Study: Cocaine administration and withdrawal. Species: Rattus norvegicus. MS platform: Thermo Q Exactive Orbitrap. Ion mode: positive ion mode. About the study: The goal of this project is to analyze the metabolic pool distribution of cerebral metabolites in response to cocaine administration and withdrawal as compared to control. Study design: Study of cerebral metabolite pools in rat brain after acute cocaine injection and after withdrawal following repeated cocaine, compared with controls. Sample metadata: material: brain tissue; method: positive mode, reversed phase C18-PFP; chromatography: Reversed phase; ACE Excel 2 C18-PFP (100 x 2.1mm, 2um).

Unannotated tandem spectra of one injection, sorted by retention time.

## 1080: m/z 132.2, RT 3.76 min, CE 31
mz = [86.1]
RelativeIntensity = [100]

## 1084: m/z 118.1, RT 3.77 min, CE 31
mz = [72.1]
RelativeIntensity = [100]

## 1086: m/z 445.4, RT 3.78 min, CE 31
mz = [229.5,251.6,273.5,295.5,428.1,428.8,436.7]
RelativeIntensity = [4,9,7,7,100,17,61]

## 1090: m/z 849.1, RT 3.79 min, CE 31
mz = [416.4,534.2,544.2,551.2,561.3,562.2,579.2,580.1,632.9,633.6,642.2,643.1,672.1,689.4,690.3,691.4,698.7,699.6,707.2,708.2,748.0,748.7,767.1,767.8,784.0,827.3,837.1,838.0]
RelativeIntensity = [13,13,12,22,17,29,54,14,45,28,87,15,19,56,60,12,100,28,91,20,15,16,26,51,33,17,47,12]

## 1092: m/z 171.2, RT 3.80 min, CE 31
mz = [72.1,89.1]
RelativeIntensity = [11,100]

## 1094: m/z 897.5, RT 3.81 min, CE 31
mz = [477.2,531.9,548.2,618.8,627.5,633.5,709.9,732.5,733.1,759.2,760.2,777.4,784.5,789.5,791.0,794.9,795.7,814.3,815.5,834.1,834.9,835.5,841.6,845.6,846.4,867.1,870.0,876.8]
RelativeIntensity = [8,13,7,10,12,19,23,12,10,21,14,19,14,7,16,40,18,7,8,22,67,33,21,38,100,9,8,7]

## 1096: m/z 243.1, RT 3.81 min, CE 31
mz = [172.1,173.2,198.1,199.3,200.1,201.1,216.1,225.3,226.0,227.1,243.1]
RelativeIntensity = [100,12,72,14,87,10,13,4,25,4,16]

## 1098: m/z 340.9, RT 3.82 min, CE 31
mz = [156.0,171.2,298.1,310.3]
RelativeIntensity = [5,100,8,9]

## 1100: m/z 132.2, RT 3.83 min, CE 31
mz = [86.1]
RelativeIntensity = [100]

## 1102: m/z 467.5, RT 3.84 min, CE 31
mz = [229.7,251.7,273.6,295.6,317.4,414.9,436.7,450.3,458.7]
RelativeIntensity = [6,11,12,7,6,7,4,100,64]

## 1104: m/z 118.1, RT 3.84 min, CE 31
mz = [72.1]
RelativeIntensity = [100]

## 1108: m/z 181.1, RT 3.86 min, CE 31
mz = [133.2,134.1,135.1,149.0,162.0,163.0]
RelativeIntensity = [59,100,25,32,5,8]
